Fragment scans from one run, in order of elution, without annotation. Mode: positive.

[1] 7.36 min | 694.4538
694.4471:100 691.9705:14 692.4694:11 133.0849:7 177.1119:5 691.4974:5 89.0598:5 221.1382:3 683.9539:2 683.4550:2

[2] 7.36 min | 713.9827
713.9816:100 89.0591:26 133.0869:22 177.1136:19 705.4737:13 221.1382:12 711.4991:9 705.9793:9 117.0916:8 178.1180:6

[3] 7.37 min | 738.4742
738.4749:100 735.9941:19 736.4960:14 735.5205:3 89.0593:3 735.4688:3 177.1110:2 133.0852:2 727.4799:2 727.9846:1

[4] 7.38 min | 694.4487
694.4487:100 691.9692:15 692.4728:12 133.0865:4 177.1116:3 221.1400:2 89.0596:2 683.4641:2 683.9554:2 691.4961:2

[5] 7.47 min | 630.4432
628.4083:100 628.9100:59 186.1246:13 215.1453:8 117.0905:7 157.1018:4 175.1326:4 244.1649:4 447.2898:4 273.1861:3

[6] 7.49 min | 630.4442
628.4084:100 628.9106:60 186.1247:31 215.1454:20 117.0904:16 447.2937:11 389.2505:11 505.3363:11 157.1034:9 273.1863:9

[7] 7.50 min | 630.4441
628.4081:100 628.9062:62 117.0904:51 186.1242:50 215.1451:46 244.1673:38 563.3751:27 175.1333:26 447.2958:24 157.1041:24

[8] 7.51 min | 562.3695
562.3696:100 89.0600:4 559.8860:3 560.3900:3 177.1125:3 551.8817:2 133.0848:2 551.3765:2 210.1157:2 439.2510:2

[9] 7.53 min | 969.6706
969.6699:100 965.7160:3 966.7202:1 133.0862:1

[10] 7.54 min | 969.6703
969.6693:100 965.7149:4 966.7173:1 523.3597:1

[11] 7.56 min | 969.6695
969.6692:100 965.7188:3 523.3593:2 966.7011:1 524.3657:1 89.0587:1 133.0846:1 967.6886:1

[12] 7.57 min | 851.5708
851.5712:100 793.5641:8 847.6219:3 794.5547:2 848.6222:2 847.5413:2 849.5331:1 849.5879:1 848.5339:1 117.0903:1

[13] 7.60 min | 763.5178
763.5177:100 705.5150:11 759.9823:3 706.5142:2 760.4800:2 761.5319:2 761.4819:2 759.5024:2 175.1330:1 133.0861:1

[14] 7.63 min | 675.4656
675.4662:100 617.4589:13 671.9612:6 618.4644:4 672.4477:2 671.4578:2 672.9403:1 673.4898:1 137.1005:1 89.0610:1

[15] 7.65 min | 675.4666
675.4650:100 617.4586:11 671.9622:8 618.4669:3 672.4582:3 671.4628:3 117.0893:2 672.4392:2 673.4848:2 673.4431:1

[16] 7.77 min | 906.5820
906.5814:100 904.6039:15 904.1009:12 89.0588:2 903.5997:2 177.1142:1 265.1684:1 902.6398:1 874.0809:1 896.0923:1

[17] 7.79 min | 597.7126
597.7102:100 595.7245:9 89.0595:8 177.1133:8 133.0842:8 166.0902:6 144.0774:5 596.0568:5 188.1007:4 210.1184:4

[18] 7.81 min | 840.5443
840.5419:100 838.5660:26 838.0630:13 177.1127:2 89.0598:2 133.0840:2 836.5804:2 221.1407:2 837.5416:1 837.5941:1

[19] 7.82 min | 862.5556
862.5549:100 860.5800:20 860.0754:13 133.0859:3 89.0582:2 177.1104:2 859.5765:1 830.5521:1 221.1401:1 830.0494:1

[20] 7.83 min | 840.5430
840.5416:100 838.5654:26 838.0629:17 89.0594:2 133.0846:2 177.1122:2 836.5810:1 837.5721:1 829.5538:1 830.0529:1

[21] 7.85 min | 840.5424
840.5420:100 838.5679:26 838.0635:15 836.5770:4 837.5762:3 133.0857:2 89.0583:2 177.1115:2 808.0429:2 221.1405:1

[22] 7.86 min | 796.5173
796.5161:100 794.5378:28 794.0380:17 133.0863:2 89.0587:2 792.5587:2 177.1111:2 221.1382:1 793.5332:1 117.0904:1

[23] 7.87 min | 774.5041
774.5031:100 772.5258:28 772.0254:19 133.0865:3 177.1129:2 89.0589:2 221.1384:2 243.1534:1 764.0129:1 233.1746:1

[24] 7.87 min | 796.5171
796.5164:100 794.5378:31 794.0374:14 792.5571:3 89.0604:2 133.0847:2 177.1124:1 117.0907:1 793.5372:1 221.1365:1

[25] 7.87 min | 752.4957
752.4896:100 750.5122:22 750.0118:17 133.0847:5 177.1107:4 89.0592:3 221.1386:3 117.0903:3 199.1236:2 175.1343:2

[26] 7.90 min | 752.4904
752.4899:100 750.5115:24 750.0102:13 133.0844:3 177.1128:3 89.0597:3 117.0904:3 175.1333:2 221.1380:1 742.0031:1

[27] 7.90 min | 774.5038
774.5021:100 772.5240:34 772.0237:15 133.0853:3 771.5141:2 89.0591:2 177.1120:2 117.0910:1 221.1393:1 763.5092:1

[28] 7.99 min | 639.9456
639.9471:100 133.0854:46 177.1126:32 89.0600:26 631.4365:24 631.9373:23 221.1406:14 199.1273:10 265.1664:9 210.1170:9

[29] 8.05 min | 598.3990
598.3978:100 89.0596:4 133.0866:4 595.9233:4 596.4221:3 177.1132:3 587.4058:2 587.9122:2 221.1400:1 199.1233:1

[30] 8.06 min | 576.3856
576.3850:100 133.0855:4 89.0587:3 177.1120:3 573.9067:3 565.3920:3 574.4099:3 565.8948:2 221.1395:2 155.0975:1

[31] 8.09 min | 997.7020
997.7010:100 993.7519:1 994.7430:1

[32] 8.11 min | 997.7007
997.7019:100 993.7461:2 994.7616:1 133.0860:1

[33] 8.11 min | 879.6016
879.6016:100 821.5988:7 875.5880:6 822.6010:3 876.0980:3 875.0884:2 876.5985:2 823.6036:1 439.3567:1 877.0963:1

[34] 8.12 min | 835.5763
835.5750:100 777.5684:9 778.5742:4 831.5623:3 779.5710:1 832.0748:1 832.5887:1 833.5662:1 233.1799:1 175.1322:1

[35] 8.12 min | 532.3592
532.3588:100 89.0596:4 133.0850:3 521.3625:2 210.1179:2 188.1024:2 530.3839:2 155.1003:2 177.1124:1 525.2866:1

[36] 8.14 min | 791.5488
791.5493:100 733.5409:10 734.5499:3 787.5916:1 117.0892:1 115.0754:1 214.1374:1 789.5314:1 175.1361:1 789.5645:1

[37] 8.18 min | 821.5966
821.5963:100 817.6443:1

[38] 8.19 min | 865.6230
865.6227:100 861.6718:1

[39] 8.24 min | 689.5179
689.5180:100 687.4955:1

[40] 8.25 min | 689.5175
689.5178:100 686.5695:1

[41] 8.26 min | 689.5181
689.5177:100

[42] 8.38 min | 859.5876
859.5867:100 429.3738:43 430.3765:13 857.6114:7 857.1053:4 175.1324:4 431.3766:3 117.0918:3 291.2181:2 137.1079:2

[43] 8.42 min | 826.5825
117.0900:100 244.1662:99 273.1873:92 215.1462:88 823.0553:83 175.1346:76 563.3771:68 447.2928:67 186.1240:67 302.2090:64

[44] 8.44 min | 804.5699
244.1648:100 273.1895:97 447.2927:90 186.1231:88 215.1445:87 117.0917:85 563.3741:84 505.3359:82 389.2561:76 175.1321:74

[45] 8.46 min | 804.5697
186.1239:100 244.1662:86 273.1877:81 215.1461:75 117.0910:66 302.2088:60 175.1335:56 621.4180:45 447.2969:43 331.2296:42

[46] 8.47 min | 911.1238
911.1194:100 908.6515:8 909.6096:7 117.0899:5 908.1377:5 907.6625:5 175.1327:4 233.1749:4 157.1216:3 909.1426:3

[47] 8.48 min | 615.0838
615.0777:100 117.0890:12 233.1752:11 175.1342:10 108.0864:10 99.0800:8 613.4616:7 613.4380:6 447.2932:6 411.3622:6

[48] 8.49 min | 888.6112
888.6074:100 117.0901:7 886.1273:6 886.6223:6 233.1759:5 175.1332:5 101.0971:3 291.2186:3 108.0855:3 115.0749:2

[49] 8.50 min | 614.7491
614.7439:100 137.1057:7 233.1774:5 117.0903:4 175.1336:4 108.0841:4 411.3589:4 423.3611:4 99.0820:4 115.0748:3

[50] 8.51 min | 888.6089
888.6064:100 886.6329:8 886.1299:7 233.1757:5 117.0903:4 175.1319:3 115.0738:3 262.1936:3 291.2166:3 101.0939:3

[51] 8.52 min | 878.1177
115.0753:100 117.0903:96 302.2065:91 874.5808:78 99.0810:77 593.3881:71 215.1455:64 244.1660:63 389.2612:59 237.1568:57

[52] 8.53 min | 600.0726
600.0677:100 108.0859:14 117.0901:8 166.1275:7 137.1053:6 99.0820:6 101.0939:5 175.1321:5 447.2903:5 87.0428:5

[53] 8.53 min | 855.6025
852.0737:100 852.5757:65 851.5734:55 853.5777:47 244.1633:33 563.3758:32 215.1465:30 117.0910:30 679.4626:29 273.1871:27

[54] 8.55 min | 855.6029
852.0722:100 851.5706:85 852.5772:71 117.0905:71 244.1673:69 302.2083:57 563.3755:52 621.4186:48 186.1224:44 679.4616:42

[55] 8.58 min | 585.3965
585.3937:100 108.0868:14 117.0898:10 233.1762:9 137.1084:7 99.0820:7 175.1335:7 81.0312:5 87.0426:5 447.2955:5

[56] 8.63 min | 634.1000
117.0894:100 137.1080:95 175.1360:77 166.1282:72 233.1770:69 115.0740:61 108.0865:51 631.4184:43 215.1508:39 621.4193:37

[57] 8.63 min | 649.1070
649.1002:100 117.0916:13 175.1324:8 647.4786:7 108.0851:6 166.1267:5 157.1200:5 195.1502:4 137.1059:4 233.1754:3

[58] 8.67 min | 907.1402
903.6032:100 903.1105:99 117.0908:79 273.1857:79 186.1234:77 99.0804:65 679.4630:63 563.3812:60 904.1075:59 505.3336:56

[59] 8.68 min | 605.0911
108.0859:100 137.1060:84 195.8040:81 166.1273:77 175.1312:76 195.1503:72 505.3379:66 117.0908:66 389.2543:64 233.1732:60

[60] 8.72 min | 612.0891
117.0904:100 175.1337:63 99.0787:62 609.3981:60 233.1763:55 108.0861:53 447.2885:47 115.0746:47 81.0316:44 610.0672:44

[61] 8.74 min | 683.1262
683.1218:100 117.0890:6 175.1315:6 233.1740:5 681.4648:5 137.1093:4 166.1297:4 681.1359:4 253.1579:4 157.1208:4

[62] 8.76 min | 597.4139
175.1331:100 117.0900:93 81.0305:50 489.3167:47 186.1252:46 233.1729:46 215.1441:46 137.1048:41 247.8267:39 99.0798:39

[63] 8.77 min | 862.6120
244.1644:100 679.4595:90 186.1253:88 621.4182:84 273.1892:81 389.2487:80 117.0907:80 447.2931:78 737.5027:72 505.3369:71

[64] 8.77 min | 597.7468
117.0904:100 108.0851:86 175.1328:73 243.1604:65 81.0301:61 186.1246:59 115.0743:56 447.2929:55 137.1045:48 247.8280:46

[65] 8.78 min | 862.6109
273.1872:100 215.1439:89 244.1664:78 175.1323:77 505.3339:73 679.4572:69 621.4175:65 737.5031:62 186.1236:60 302.2079:60

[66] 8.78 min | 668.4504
668.4490:100 117.0904:9 108.0863:7 115.0764:7 99.0802:6 666.4550:5 665.4388:4 175.1336:4 563.3782:4 302.2081:4

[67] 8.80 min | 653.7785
653.7714:100 108.0857:11 117.0902:9 137.1089:8 175.1323:6 87.0417:4 166.1259:4 81.0311:4 215.1480:4 389.2584:4

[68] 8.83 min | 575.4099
117.0904:100 108.0848:75 175.1325:57 447.2968:49 166.1281:47 195.8037:45 81.0315:34 186.1233:33 115.0742:31 233.1717:30

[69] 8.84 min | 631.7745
117.0901:100 175.1331:75 629.4975:65 233.1752:49 87.0425:46 628.7568:44 389.2545:42 629.4157:41 108.0864:34 629.0807:34

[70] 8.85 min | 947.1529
947.1509:100 945.6409:9 117.0899:5 873.5980:4 944.1672:4 944.6806:4 157.1240:3 874.1006:3 945.1807:3 87.0428:2

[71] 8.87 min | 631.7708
117.0918:100 108.0862:81 175.1325:71 99.0800:51 629.0786:49 628.7526:49 629.4895:44 186.1243:44 247.8278:42 81.0307:40

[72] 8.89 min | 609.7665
115.0745:100 117.0901:82 137.1085:82 175.1322:78 81.0303:62 195.8046:60 108.0856:57 99.0811:55 563.3771:55 215.1469:53

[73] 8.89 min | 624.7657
622.0287:100 623.0321:19 624.7576:8 540.0058:7 245.9377:4 558.0154:4

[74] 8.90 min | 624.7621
622.0284:100 623.0336:17 624.7591:9 540.0072:9 477.9875:3

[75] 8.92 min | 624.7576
622.0289:100 623.0322:16 624.7578:11 540.0042:8 245.9363:3 477.9883:3 558.0146:3

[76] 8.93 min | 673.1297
117.0903:100 175.1326:87 233.1750:60 99.0782:47 108.0849:28 157.1227:28 563.3794:27 137.1080:26 166.1278:23 670.4774:22

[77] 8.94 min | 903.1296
903.1241:100 901.6141:23 117.0905:7 900.1440:7 175.1323:7 233.1738:6 900.6426:5 115.0743:4 101.0954:4 99.0800:4

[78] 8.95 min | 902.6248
902.6213:100 900.6465:7 233.1755:5 900.1401:5 175.1339:4 117.0903:4 115.0756:3 901.1193:3 291.2189:2 99.0811:2

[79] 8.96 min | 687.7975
687.7947:100 117.0900:7 175.1321:5 685.8073:5 115.0742:4 389.2523:3 686.1447:3 108.0838:3 685.5089:3 447.2924:3

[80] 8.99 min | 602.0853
411.3625:100 412.3659:28 175.1317:20 117.0912:19 108.0852:18 380.2421:15 409.7680:11 273.1851:10 389.2522:10 447.2937:10

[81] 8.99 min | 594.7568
108.0850:100 166.1282:69 411.3603:64 215.1502:47 117.0910:41 137.1054:39 175.1331:35 186.1235:35 195.8036:35 233.1751:34

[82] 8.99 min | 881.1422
117.0905:100 175.1324:83 233.1743:74 291.2191:51 262.1967:43 99.0788:33 349.2592:31 204.1557:31 108.0867:30 157.1204:28

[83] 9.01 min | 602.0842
411.3625:100 412.3661:47 117.0899:44 247.8296:34 409.2673:32 108.0848:24 186.1244:24 244.1656:23 175.1346:21 447.2920:18

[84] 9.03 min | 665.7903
117.0895:100 248.1638:77 108.0855:68 233.1806:62 389.2490:57 475.3042:57 81.0322:52 663.0991:52 663.4346:52 447.2971:51

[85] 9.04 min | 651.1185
117.0904:100 175.1328:71 233.1750:46 99.0812:44 648.0909:43 108.0856:42 453.2914:37 186.1232:37 648.7685:36 247.8299:33

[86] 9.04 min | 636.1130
117.0891:100 175.1337:98 108.0860:71 633.7546:49 99.0793:49 233.1742:48 447.2935:45 633.4277:44 389.2517:42 186.1247:33

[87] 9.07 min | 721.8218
721.8185:100 137.1064:7 157.1240:5 175.1321:5 117.0904:5 719.4945:5 720.1814:4 719.8259:4 389.2461:3 667.4367:3

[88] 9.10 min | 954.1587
954.1576:100 952.6533:9 951.6731:6 951.1754:4 952.1726:2 99.0792:2 175.1343:2 233.1747:2 505.3346:2 737.4944:2

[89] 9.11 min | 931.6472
931.6421:100 233.1755:6 929.6323:6 929.1647:5 117.0916:5 262.1946:4 115.0774:3 928.6415:3 87.0440:3 157.1232:3

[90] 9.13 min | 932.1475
932.1462:100 930.6373:19 117.0915:6 175.1316:4 929.6529:4 929.1650:3 930.1503:3 320.2382:3 233.1739:3 157.1236:2

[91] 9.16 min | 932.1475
932.1442:100 930.6376:21 929.1718:4 930.1658:4 929.6667:3 117.0902:3 175.1339:3 233.1761:3 226.1736:1 115.0763:1

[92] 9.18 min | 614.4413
108.0853:100 117.0902:84 137.1060:80 233.1749:68 175.1324:66 215.1468:60 186.1244:56 99.0796:55 166.1279:50 195.1489:40

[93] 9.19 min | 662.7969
117.0903:100 233.1757:85 108.0859:81 99.0796:70 115.0740:64 389.2576:57 81.0310:50 166.1266:48 659.4568:42 215.1488:39

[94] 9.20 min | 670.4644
117.0906:100 667.4449:83 175.1321:63 233.1759:57 667.7784:52 99.0794:43 668.4515:38 453.2975:37 431.2797:36 115.0733:35

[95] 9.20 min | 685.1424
117.0899:100 247.8296:74 629.0967:74 628.7520:65 233.1735:59 682.4496:59 682.7838:51 683.4814:50 99.0800:48 682.1111:48

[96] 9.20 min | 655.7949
175.1331:100 117.0905:83 653.4351:55 115.0739:52 653.0969:36 215.1480:36 652.7742:36 301.2020:33 247.8337:33 101.0971:31

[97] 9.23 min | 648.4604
117.0903:100 175.1323:89 108.0838:83 101.0787:78 233.1768:65 215.1519:61 99.0816:60 157.1201:45 101.0968:44 644.7796:44

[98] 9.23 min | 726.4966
726.4887:100 724.8338:8 233.1763:8 117.0898:7 724.5021:6 87.0422:6 195.1487:6 186.1265:6 175.1177:4 723.1650:4

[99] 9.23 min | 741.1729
741.1652:100 175.1317:7 117.0906:7 87.0419:6 739.4985:6 108.0845:5 233.1742:4 81.0315:4 737.5091:4 739.0045:4

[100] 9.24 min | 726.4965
726.4926:100 724.8381:8 108.0846:8 233.1728:7 117.0898:6 724.5168:6 722.8193:5 195.1470:5 99.0793:5 723.5021:5
